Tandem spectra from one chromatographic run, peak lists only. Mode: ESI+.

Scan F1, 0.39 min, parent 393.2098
393.2089 (100), 294.8733 (93), 114.8924 (66), 112.8952 (49), 136.9389 (21), 292.8769 (13), 252.8566 (12), 294.9299 (9), 276.9011 (9), 96.9209 (7), 295.8742 (7), 310.8488 (5), 212.8689 (4), 212.9673 (4), 138.9384 (4), 260.9277 (4), 98.9167 (3), 218.9438 (3), 234.9148 (2), 311.0578 (2)

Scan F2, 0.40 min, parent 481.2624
136.9394 (100), 316.9207 (68), 218.9429 (67), 300.9466 (64), 234.9167 (17), 382.9503 (13), 398.9247 (10), 481.2617 (8), 284.9714 (7), 202.9678 (6)

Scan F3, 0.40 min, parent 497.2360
497.2357 (100), 136.9398 (79), 316.9200 (64), 218.9426 (50), 234.9165 (37), 300.9453 (22), 398.9226 (20), 332.8939 (13), 414.8966 (5), 317.9247 (2)

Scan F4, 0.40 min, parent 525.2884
525.2884 (100), 278.8997 (44), 442.9082 (30), 136.9396 (29), 114.8914 (25), 443.9055 (21), 165.9655 (20), 112.8952 (19), 292.8749 (19), 360.9573 (19), 262.9256 (16), 300.9474 (16), 284.9749 (14), 218.9403 (14), 427.9389 (14), 329.9692 (12), 360.9023 (9), 345.9427 (9), 270.8278 (9), 382.9464 (9), 263.0616 (8), 293.8835 (8)

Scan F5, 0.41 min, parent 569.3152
307.0135 (100), 569.3161 (76), 471.0226 (59), 136.9390 (22), 486.9875 (20), 193.9984 (19), 470.9185 (17), 471.2049 (17), 308.0175 (16), 316.9202 (15), 389.9489 (15), 218.9463 (14), 112.8962 (13), 291.9719 (12), 292.8752 (11), 114.8903 (11), 234.9141 (8), 166.9515 (8), 389.0093 (8), 389.0285 (8), 471.8770 (8), 471.1130 (8)

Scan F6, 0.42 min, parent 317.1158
136.9399 (100), 218.9435 (35), 234.9175 (18), 317.1156 (2)

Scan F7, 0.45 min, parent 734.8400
734.8411 (100), 292.8762 (98), 554.8589 (67), 456.8813 (50), 636.8626 (46), 472.8564 (39), 316.9215 (29), 276.9021 (27), 538.8860 (27), 570.8342 (25), 300.9474 (20), 112.8955 (16), 136.9397 (16), 218.9431 (16), 234.9183 (12), 480.9283 (12), 578.9011 (11), 440.9102 (10), 398.9247 (9), 374.8780 (9), 636.8071 (9), 332.8934 (9)

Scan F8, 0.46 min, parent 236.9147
138.9375 (100), 136.9395 (49), 194.0950 (18), 236.9163 (12), 193.0885 (6), 192.0797 (5), 176.8766 (3), 195.1376 (3), 179.0726 (3)

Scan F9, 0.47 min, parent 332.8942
136.9397 (100), 234.9169 (73), 332.8943 (11)

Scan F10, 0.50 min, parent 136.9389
136.9407 (100), 93.0724 (10), 95.0864 (8), 92.0497 (6), 81.0782 (4)

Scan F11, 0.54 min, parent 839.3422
453.1683 (100), 425.1366 (29), 839.3426 (10)

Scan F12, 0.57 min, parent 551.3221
453.1675 (100), 551.3203 (38)

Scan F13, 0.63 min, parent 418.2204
418.2199 (100), 119.0856 (80), 120.0887 (72), 121.0919 (19), 122.0956 (4), 136.0829 (3), 135.0815 (3), 298.1271 (3), 117.0703 (2), 282.1317 (2), 137.0848 (2)

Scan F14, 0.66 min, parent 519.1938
437.1927 (100), 519.1956 (12), 459.1728 (3)

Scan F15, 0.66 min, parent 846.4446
415.2109 (100), 432.2375 (50), 846.4431 (20), 119.0852 (12), 281.1379 (6), 135.0799 (3)

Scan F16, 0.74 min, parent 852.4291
437.1930 (100), 438.1971 (98)

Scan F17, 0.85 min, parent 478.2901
461.2217 (100), 478.2873 (70), 461.1872 (54), 405.1245 (18), 353.1884 (18), 437.1947 (13), 433.1793 (11), 394.0962 (11), 405.1630 (10), 461.2773 (7), 443.3145 (7), 397.3037 (7), 203.1474 (6), 119.0855 (6), 297.1245 (6), 156.1356 (5), 165.0278 (5), 461.3334 (5), 273.0266 (3), 102.1252 (2)

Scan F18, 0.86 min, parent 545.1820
489.1207 (100), 545.1830 (76), 425.1474 (6)

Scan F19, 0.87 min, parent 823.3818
437.1932 (100), 823.3792 (36), 409.1733 (33), 453.1685 (11), 438.1969 (9), 455.1681 (8), 408.1871 (6), 439.2018 (5), 454.1736 (4), 407.1805 (3)

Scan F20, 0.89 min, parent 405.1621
349.0978 (100), 405.1620 (73), 293.0342 (31), 175.0152 (15), 388.1873 (14), 387.3252 (9), 332.1345 (6), 227.0480 (5), 119.0256 (3), 231.0791 (2), 133.0632 (2), 83.0503 (2), 331.1288 (2)

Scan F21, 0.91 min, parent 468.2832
451.1663 (100), 184.0728 (71), 395.1020 (27), 331.1317 (18), 387.1952 (10), 100.1121 (10), 377.0912 (7), 239.1498 (7), 433.1561 (6), 427.1436 (5), 432.3584 (5), 451.3647 (4), 175.0141 (3), 339.0397 (3), 433.3346 (3), 125.0004 (3), 414.3484 (3), 415.3207 (2), 165.0298 (2), 450.3685 (2), 351.0975 (2), 450.2990 (2)

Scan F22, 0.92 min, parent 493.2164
493.2138 (100), 451.1656 (82), 395.1029 (32), 331.1304 (26), 433.1537 (17), 387.1935 (14), 377.0911 (9), 321.0293 (6), 439.3564 (5), 476.2962 (4), 175.0170 (4), 165.0311 (4), 88.1129 (4), 475.3784 (4), 420.2394 (4), 275.0684 (3), 457.3686 (3), 184.0729 (3), 437.1486 (3), 147.0206 (3), 313.1212 (3), 363.1691 (3)

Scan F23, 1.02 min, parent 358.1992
358.2014 (100), 341.0937 (87), 256.9638 (43), 313.1435 (41), 149.0223 (22), 281.2456 (17), 152.0582 (13), 323.2581 (13), 274.9775 (8), 205.0853 (8), 165.0670 (7), 91.0541 (7), 309.2434 (6), 229.0403 (6), 88.1139 (5), 341.2747 (5), 340.2996 (5), 163.1495 (5), 203.1422 (4), 341.2310 (3), 281.2084 (3), 221.1147 (3)

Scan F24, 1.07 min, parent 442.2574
397.2009 (100), 263.1283 (90), 119.0869 (24), 382.2623 (21), 425.3388 (14), 406.3416 (14), 239.1508 (9), 291.1230 (9), 425.3148 (8), 88.1137 (8), 135.0824 (8), 74.0971 (7), 133.0634 (6), 129.0530 (6), 407.3254 (5), 83.0878 (5), 69.0355 (4), 59.0662 (4), 89.0609 (4), 111.0552 (3), 389.3543 (3)

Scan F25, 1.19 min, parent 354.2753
88.1121 (100), 149.0238 (36), 121.0294 (12), 310.0271 (8), 337.2767 (8), 337.2143 (7), 98.9859 (6), 267.1819 (6), 105.9704 (5), 336.3291 (4), 267.1704 (4), 252.1656 (4), 87.0411 (3), 87.0533 (3), 59.0658 (3), 88.0748 (2)

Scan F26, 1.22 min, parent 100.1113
55.0563 (100), 83.0865 (61), 100.1136 (34), 56.0609 (5), 53.0427 (5), 55.0767 (5)

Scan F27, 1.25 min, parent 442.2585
397.2015 (100), 442.2637 (45), 119.0871 (26), 263.1246 (22), 133.0644 (10), 425.3082 (9), 340.7150 (8), 207.1022 (8), 88.1186 (8), 85.0269 (7), 199.1100 (6), 135.0846 (6), 120.0899 (5), 102.1270 (4), 378.3456 (4), 89.0604 (4), 135.0800 (4), 59.0632 (3), 133.1006 (3)

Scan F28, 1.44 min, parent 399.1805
399.1810 (100), 338.9709 (18), 317.1143 (13), 199.0707 (10), 199.0795 (9), 381.3158 (9), 256.9631 (8), 133.0656 (8), 208.0983 (8), 382.2340 (7), 279.1656 (7), 339.1664 (7), 339.2048 (7), 299.1562 (6), 119.0893 (6), 381.2812 (6), 135.0797 (5), 145.0970 (5), 121.0929 (4), 120.0849 (4), 143.0093 (3), 136.0778 (3)

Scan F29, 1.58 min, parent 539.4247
521.4225 (100), 539.4316 (39), 503.4129 (24), 522.4221 (15), 504.4181 (9), 391.3548 (8), 379.2855 (8), 375.3526 (7), 467.3897 (6), 485.4048 (6), 486.4040 (5), 221.1521 (4), 129.0546 (4), 425.3240 (4), 518.3230 (3), 217.1572 (3), 479.1228 (3), 343.2584 (3), 119.0872 (3), 104.1076 (3), 393.3779 (2), 389.3006 (2)

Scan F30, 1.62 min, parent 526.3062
526.3030 (100), 104.1077 (21), 203.0066 (12), 518.3190 (8), 385.2757 (8), 459.2491 (6), 162.9460 (6), 262.0813 (6), 509.4063 (5), 474.7499 (4), 496.7661 (3), 402.0351 (3), 419.1882 (3), 263.0807 (3), 519.3216 (3), 497.2726 (3), 431.1863 (2), 524.6079 (2), 295.1945 (2), 483.2499 (2), 479.2531 (2), 467.2702 (2)

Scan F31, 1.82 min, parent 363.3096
195.1222 (100), 363.3147 (51), 303.2178 (36), 133.0863 (27), 89.0615 (18), 321.2289 (18), 251.0504 (9), 151.0974 (5), 149.0283 (5), 242.9909 (4), 71.0874 (3)

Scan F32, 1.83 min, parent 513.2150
457.1519 (100), 513.2145 (36), 250.9845 (8), 496.3978 (4), 393.1816 (3), 328.2041 (3), 184.0718 (3)

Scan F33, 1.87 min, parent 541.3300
541.3301 (100), 504.3459 (14), 104.1075 (10), 457.2020 (7), 523.4330 (7), 511.7952 (6), 505.4271 (6), 184.0739 (5), 481.1756 (3), 512.2938 (3), 339.2914 (3), 162.9444 (2), 523.3694 (2), 321.2088 (2), 504.2743 (2), 524.4460 (2), 475.2109 (2), 240.0983 (2), 445.2705 (2), 446.2740 (2), 445.2044 (2), 522.3607 (1)

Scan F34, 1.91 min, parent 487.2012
487.2013 (100), 219.0548 (15), 353.1279 (7), 434.3620 (2), 444.2848 (1), 157.0634 (1), 319.1955 (1), 469.3911 (1), 443.3169 (1)

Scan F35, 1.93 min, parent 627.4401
627.4376 (100), 325.2118 (45), 545.3404 (10), 486.2733 (5), 464.2215 (4), 104.1066 (3), 567.3246 (1), 621.4462 (1), 463.2231 (1), 184.0730 (1), 510.3517 (1), 610.4724 (1)

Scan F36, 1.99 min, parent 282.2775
151.0265 (100), 180.9769 (85), 152.0295 (74), 150.0271 (29), 265.2535 (22), 114.9611 (21), 208.1035 (19), 87.0479 (19), 134.0971 (15), 55.0557 (15), 149.0287 (12), 264.2603 (11), 120.0908 (7)

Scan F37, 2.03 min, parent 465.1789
465.1804 (100), 259.0133 (46), 213.0516 (31), 283.1739 (19), 195.0428 (14), 430.3436 (9), 147.0190 (8), 409.1172 (7), 405.2168 (7), 133.0854 (5), 405.3691 (5), 165.0291 (5), 112.9997 (4), 447.3783 (4), 447.3488 (4), 307.1904 (3), 301.1429 (3), 299.0745 (3), 177.1114 (3), 117.0101 (3), 83.0497 (2), 224.1690 (2)

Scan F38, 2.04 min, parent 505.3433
505.3455 (100), 446.2728 (35), 445.2681 (6), 104.1065 (3), 487.4128 (2), 489.2204 (1), 321.0355 (1), 449.2053 (1), 445.4065 (1), 402.2433 (1), 105.1096 (1), 86.0970 (1), 146.9830 (1)

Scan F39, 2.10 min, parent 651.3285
651.3215 (100), 219.1734 (26), 595.2571 (26), 569.2228 (14), 531.1231 (12), 184.0715 (10), 539.1968 (9), 591.2937 (7), 203.1430 (7), 119.0879 (4), 483.1395 (4), 163.1101 (4), 489.1155 (3), 471.0986 (2), 59.0650 (2), 609.2287 (1), 104.1072 (1), 377.0901 (1)

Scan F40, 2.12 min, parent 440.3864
440.3857 (100), 240.1522 (52), 241.1543 (51), 423.3588 (50), 239.1495 (32), 89.0608 (14), 133.0859 (14), 134.0894 (11), 90.0652 (5), 320.1981 (5), 178.1147 (5), 377.3392 (4), 422.2987 (4), 297.2245 (4), 135.0888 (3), 405.3523 (3), 177.1099 (3), 91.0635 (3), 196.1278 (2), 422.3571 (2), 195.1268 (2), 151.0945 (2)

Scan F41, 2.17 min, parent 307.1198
307.1175 (100), 133.0639 (91), 105.0690 (14), 111.0420 (11), 135.0769 (10), 261.1080 (8), 83.0511 (7), 55.0561 (7), 55.0220 (6), 107.0879 (5), 69.0341 (5), 81.0736 (4), 173.0448 (4), 91.0558 (4), 139.0374 (3), 271.2422 (3), 191.1771 (3), 159.0848 (2)

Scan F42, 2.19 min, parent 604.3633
604.3642 (100), 546.3533 (31), 487.2787 (18), 74.0972 (16), 531.2695 (5), 341.3033 (2), 184.0702 (2), 471.2873 (2), 397.1955 (2), 146.9800 (2), 602.4028 (2), 485.2638 (1), 339.2524 (1), 519.3337 (1), 587.4325 (1)

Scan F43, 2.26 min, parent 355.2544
295.1948 (100), 313.2059 (43), 331.2159 (7), 263.2369 (3), 245.2261 (2)

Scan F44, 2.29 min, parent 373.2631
284.2644 (100), 264.2381 (79), 235.1474 (54), 356.2861 (53), 295.1942 (49), 356.1082 (37), 338.2788 (36), 263.2274 (34), 313.2033 (32), 338.3095 (31), 356.3111 (29), 150.1326 (28), 355.2742 (17), 314.9278 (16), 133.0990 (16), 286.8942 (15), 122.1134 (13), 180.1867 (12), 246.2265 (12), 95.0862 (12), 165.1629 (12), 134.1009 (11)

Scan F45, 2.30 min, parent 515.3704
515.3728 (100), 265.1769 (25), 273.1842 (19), 247.1659 (16), 291.1941 (6), 411.1708 (4), 444.3961 (3), 455.1887 (2), 455.2209 (2), 100.1141 (2), 397.2244 (1), 395.2464 (1), 395.2607 (1), 293.2155 (1), 245.1497 (1), 498.4066 (1), 119.0866 (1), 395.2901 (1), 81.0725 (1), 114.0622 (1), 323.2237 (1), 173.1331 (1)

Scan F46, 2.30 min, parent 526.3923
184.0730 (100), 185.0760 (47), 186.0777 (32), 508.3672 (14), 125.0007 (4), 327.2022 (4), 509.1873 (3), 86.0969 (3), 509.4030 (3)

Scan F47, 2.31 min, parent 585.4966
372.2324 (100), 371.2286 (88), 133.0857 (43), 568.4522 (22), 89.0603 (21), 177.1120 (21), 134.0897 (12), 178.1148 (11), 327.2024 (6), 221.1381 (5), 328.2050 (5), 283.1761 (4), 465.3260 (4), 284.1813 (3), 583.5895 (3), 90.0641 (3), 265.1660 (3), 567.4001 (2)

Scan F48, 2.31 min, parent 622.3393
622.3417 (100), 562.3254 (13), 506.2929 (9), 104.1057 (5), 184.0720 (5), 459.2210 (3), 447.2147 (3), 162.9456 (3), 341.2293 (2), 503.2436 (2), 465.2378 (2), 477.2467 (2), 546.3460 (2), 341.3062 (2), 605.4368 (1), 562.2382 (1), 562.4892 (1), 503.2696 (1), 487.2728 (1), 240.1035 (1), 477.2235 (1), 323.2280 (1)

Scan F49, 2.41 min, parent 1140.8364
546.3543 (100), 1140.8413 (74), 1069.7235 (13), 487.2813 (10), 547.3570 (2)

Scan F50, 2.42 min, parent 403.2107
403.2131 (100), 321.2113 (25), 339.2204 (15), 343.2065 (11), 386.2029 (5), 367.3325 (4), 107.0863 (4), 284.2644 (3), 343.1951 (3), 345.2039 (1), 319.2633 (1), 149.0241 (1), 93.0757 (1), 81.0711 (1), 55.0570 (1)

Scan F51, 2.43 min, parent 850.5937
850.5901 (100), 546.3529 (64), 487.2795 (17), 465.2346 (17), 568.3351 (8)

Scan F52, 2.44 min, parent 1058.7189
1058.7225 (100), 1047.7385 (25), 524.3723 (21), 506.3608 (3), 1048.7495 (3), 546.3527 (2), 184.0717 (2), 797.0381 (2), 1055.2888 (1), 538.3873 (1), 104.1075 (1), 547.3525 (1), 525.3759 (1), 797.5417 (1), 1055.7877 (1), 1055.3636 (1), 627.4675 (1)

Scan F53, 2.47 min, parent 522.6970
184.0735 (100), 504.3477 (25), 104.1074 (24), 403.2130 (22), 459.2197 (15), 505.4242 (13), 504.4163 (10), 501.3006 (9), 506.3636 (8), 492.2965 (8), 124.9999 (7), 477.2294 (7), 491.7955 (6), 460.2212 (6), 500.7996 (6), 486.4006 (4), 487.4139 (4), 339.2883 (4), 192.9564 (4), 88.1126 (4), 185.0775 (4), 478.2340 (3)

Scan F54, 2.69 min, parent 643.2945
643.2956 (100), 583.2510 (7), 527.1885 (3), 582.2453 (1), 641.2390 (1), 526.1868 (1), 583.3633 (1), 469.1137 (1), 375.1887 (1), 586.2537 (1), 362.2370 (1), 626.4874 (1), 581.2355 (1), 587.2676 (1), 415.2591 (1)

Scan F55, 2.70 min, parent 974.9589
637.3082 (100), 659.2905 (75), 974.9633 (64), 638.3117 (18), 654.3354 (17), 581.2455 (13), 660.2930 (13), 655.3370 (4), 966.4525 (3), 966.9515 (3), 582.2476 (2)

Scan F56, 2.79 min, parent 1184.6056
531.2756 (100), 1184.6053 (49), 637.3077 (27), 654.3347 (10), 548.3018 (8), 397.2009 (5), 119.0854 (3), 411.1804 (3), 581.2440 (2)

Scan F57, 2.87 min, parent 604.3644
604.3662 (100), 74.0967 (36), 324.2794 (28), 323.2781 (20), 546.3512 (17), 544.3808 (13), 487.2797 (12), 531.2728 (6), 397.1983 (4), 546.3889 (4), 586.5238 (3), 305.2651 (3), 326.2755 (2), 325.2698 (2), 501.2240 (2), 104.1055 (2), 587.3992 (2), 587.4710 (2), 526.8636 (2), 321.2601 (2), 443.2245 (1), 441.3153 (1)

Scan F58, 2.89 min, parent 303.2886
303.2850 (100), 107.0702 (12), 220.9705 (7), 98.9764 (6), 201.9772 (4), 195.0989 (4), 89.0580 (3), 62.9832 (2)

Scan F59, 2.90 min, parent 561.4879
561.4897 (100), 502.2994 (28), 543.4803 (8), 525.4668 (4), 501.2970 (4), 477.3907 (2), 356.3275 (2), 449.3656 (2), 104.1083 (2), 279.2330 (2), 146.9816 (1), 463.3757 (1), 321.2758 (1)

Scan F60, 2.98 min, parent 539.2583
539.2578 (100), 159.0803 (37), 483.1950 (18), 175.0146 (11), 107.0493 (9), 184.0713 (9), 231.0789 (7), 521.3765 (6), 131.0846 (6), 253.1215 (5), 522.4036 (2), 185.0761 (2), 131.0476 (2), 141.0686 (2), 104.1072 (2), 356.3254 (2), 433.4042 (1), 147.0809 (1), 145.0646 (1), 477.2511 (1), 121.0636 (1), 537.6802 (1)

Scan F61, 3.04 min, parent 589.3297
589.3281 (100), 59.0622 (40), 531.2740 (1), 571.4733 (1)

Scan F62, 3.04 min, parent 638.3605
582.2466 (100), 526.1840 (36), 581.2426 (15), 337.0216 (12), 470.1189 (10), 525.1790 (9), 393.0857 (6), 394.0852 (5), 338.0291 (5), 603.4916 (3), 469.1114 (3), 553.2496 (2), 527.0172 (2), 100.1110 (2), 465.0136 (2), 636.2420 (2), 578.3270 (2)

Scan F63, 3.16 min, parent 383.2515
323.2257 (100), 341.2369 (41), 383.2555 (32), 359.2485 (4), 301.1417 (3)

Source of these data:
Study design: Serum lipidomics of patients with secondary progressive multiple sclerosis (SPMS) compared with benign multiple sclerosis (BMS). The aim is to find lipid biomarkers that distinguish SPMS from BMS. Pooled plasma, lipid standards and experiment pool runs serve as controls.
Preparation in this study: Serum lipid extraction.
This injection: method: LC-QTOF positive mode; run type: pooled QC
Title: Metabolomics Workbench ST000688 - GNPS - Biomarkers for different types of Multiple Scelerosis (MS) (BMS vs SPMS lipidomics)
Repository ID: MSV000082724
